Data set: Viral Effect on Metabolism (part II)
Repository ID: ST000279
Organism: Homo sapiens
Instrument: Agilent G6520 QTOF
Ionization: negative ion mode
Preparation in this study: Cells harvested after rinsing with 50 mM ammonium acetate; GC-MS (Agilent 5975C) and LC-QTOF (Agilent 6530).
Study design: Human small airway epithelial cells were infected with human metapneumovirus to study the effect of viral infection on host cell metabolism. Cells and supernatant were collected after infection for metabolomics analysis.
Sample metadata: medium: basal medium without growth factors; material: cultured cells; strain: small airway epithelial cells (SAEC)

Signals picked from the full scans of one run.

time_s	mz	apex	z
269	275.105	2.0e3	-
269	194.056	1.8e3	-
269	315.256	1.7e3	-
269	373.175	1.2e3	-
269	132.999	1.2e3	-
269	267.158	1.1e3	-
269	277.057	1.0e3	-
270	315.108	1.5e3	-
270	372.112	1.5e3	-
270	282.251	1.2e3	-
271	214.050	1.6e3	-
271	334.141	1.4e3	-
272	125.018	1.6e3	-
272	351.096	1.5e3	-
274	330.081	1.3e3	-
274	369.113	1.3e3	-
274	383.119	1.1e3	-
275	326.124	1.6e3	-
275	132.997	1.5e3	-
275	117.001	1.1e3	-
276	248.048	1.9e3	-
276	235.043	1.2e3	-
276	230.122	1.2e3	-
276	194.985	1.1e3	-
276	388.817	1.1e3	-
276	258.922	1.1e3	-
277	130.995	1.7e3	-
277	237.013	1.1e3	-
277	433.288	1.1e3	-
277	233.153	1.0e3	-
278	150.043	1.7e3	-
278	352.855	1.0e3	-
279	311.166	1.5e3	-
279	287.099	1.3e3	-
279	183.012	1.2e3	-
280	377.084	2.5e3	-
280	269.246	1.4e3	-
280	359.118	1.3e3	-
281	174.055	1.5e3	-
281	293.176	1.2e3	-
281	341.025	1.0e3	-
281	145.032	1.0e3	-
281	277.050	1.0e3	-
282	644.964	1.5e3	-
282	237.016	1.4e3	-
282	346.131	1.3e3	-
282	347.015	1.1e3	-
283	351.093	1.7e3	-
283	369.115	1.4e3	-
283	271.022	1.3e3	-
283	117.004	1.1e3	-
284	307.013	1.3e3	-
284	185.153	1.1e3	-
285	115.067	2.9e3	-
285	269.041	1.1e3	-
286	221.014	2.7e3	-
286	255.027	1.8e3	-
286	262.075	1.8e3	-
286	294.118	1.7e3	-
286	388.131	1.3e3	-
286	268.154	1.3e3	-
286	216.106	1.3e3	-
286	237.087	1.2e3	-
286	185.028	1.2e3	-
287	744.952	1.8e3	-
287	908.053	1.2e3	-
288	325.024	2.3e3	-
288	154.049	1.3e3	-
288	413.119	1.0e3	-
289	894.945	1.5e3	-
289	152.037	1.0e3	-
290	271.088	3.1e3	1
290	240.080	1.6e3	-
290	365.263	1.4e3	-
290	239.022	1.4e3	-
290	183.017	1.2e3	-
290	257.037	1.1e3	-
291	326.128	1.4e3	-
291	125.014	1.3e3	-
292	181.058	1.5e3	-
292	237.090	1.1e3	-
293	694.955	1.7e3	-
293	291.098	1.7e3	-
294	286.101	2.8e3	-
294	344.134	2.0e3	-
294	257.046	1.6e3	-
294	581.365	1.2e3	-
294	235.002	1.0e3	-
295	326.125	2.0e3	-
295	365.110	1.8e3	-
296	444.971	2.0e3	-
296	220.064	1.7e3	-
296	340.137	1.5e3	-
297	376.142	2.9e3	-
297	263.043	2.4e3	-
297	262.072	1.6e3	-
297	447.270	1.5e3	-
297	242.077	1.4e3	-
297	194.987	1.3e3	-
297	1149.690	1.3e3	1
297	1173.687	1.1e3	-
298	390.152	1.9e3	-
298	171.008	1.7e3	-
298	347.089	1.0e3	-
299	180.992	2.6e3	-
299	383.142	1.8e3	-
300	325.018	2.3e3	-
300	345.094	1.6e3	-
300	165.021	1.3e3	-
300	192.069	1.3e3	-
300	334.142	1.1e3	-
301	360.115	2.9e3	1
301	494.968	2.2e3	-
301	374.124	1.9e3	-
302	316.115	1.2e3	-
302	580.963	1.1e3	-
302	174.955	1.1e3	-
303	330.982	2.6e3	-
303	380.975	2.0e3	-
303	372.109	1.8e3	-
303	445.133	1.0e3	-
303	530.969	1.0e3	-
304	430.973	1.9e3	-
304	623.319	1.7e3	1
304	301.069	1.5e3	-
304	287.101	1.4e3	-
304	128.037	1.2e3	-
305	318.148	1.2e3	-
305	397.136	1.1e3	-
306	1167.702	2.2e3	1
306	248.053	1.5e3	-
306	159.096	1.1e3	-
306	607.380	1.1e3	-
306	128.041	1.1e3	-
307	401.114	1.9e3	1
307	142.065	1.9e3	-
307	423.096	1.3e3	-
308	299.070	1.5e3	-
308	234.050	1.4e3	-
308	183.007	1.1e3	-
309	188.037	1.8e3	-
309	347.010	1.3e3	-
309	353.126	1.3e3	-
309	341.030	1.1e3	-
310	149.045	2.3e3	-
310	276.052	1.3e3	-
310	407.172	1.1e3	-
310	282.082	1.0e3	-
311	840.574	3.0e3	1
311	530.965	1.1e3	-
311	386.817	1.1e3	-
312	265.047	1.6e3	-
312	622.306	1.6e3	-
312	448.261	1.1e3	-
313	261.049	3.0e3	-
314	838.558	3.1e3	1
314	842.589	2.1e3	1
314	257.048	1.5e3	-
314	414.252	1.2e3	-
316	836.542	3.0e3	1
316	394.974	2.0e3	-
316	176.983	1.9e3	-
316	115.068	1.8e3	-
317	834.525	1.8e3	1
317	293.096	1.6e3	-
317	388.134	1.1e3	-
317	339.198	1.1e3	-
317	112.986	1.0e3	-
319	571.287	2.1e3	-
319	345.090	1.6e3	-
319	132.996	1.0e3	-
320	480.969	1.5e3	-
321	134.974	1.1e3	-
322	280.984	3.2e3	-
322	248.049	1.9e3	-
322	229.155	1.0e3	-
323	233.001	1.7e3	-
323	327.014	1.4e3	-
323	416.268	1.1e3	-
323	388.130	1.1e3	-
323	530.970	1.0e3	-
324	205.056	1.5e3	-
324	307.015	1.4e3	-
324	165.021	1.2e3	-
324	311.170	1.2e3	-
325	265.148	1.9e3	-
325	791.552	1.2e3	-
326	594.962	1.8e3	-
326	365.263	1.6e3	-
326	826.498	1.2e3	-
327	339.033	2.3e3	-
327	772.544	1.2e3	-
327	237.089	1.1e3	-
327	806.495	1.0e3	-
328	286.097	2.4e3	-
328	433.290	1.4e3	-
328	351.097	1.2e3	-
329	232.923	1.1e3	-
330	115.044	1.3e3	-
330	307.011	1.2e3	-
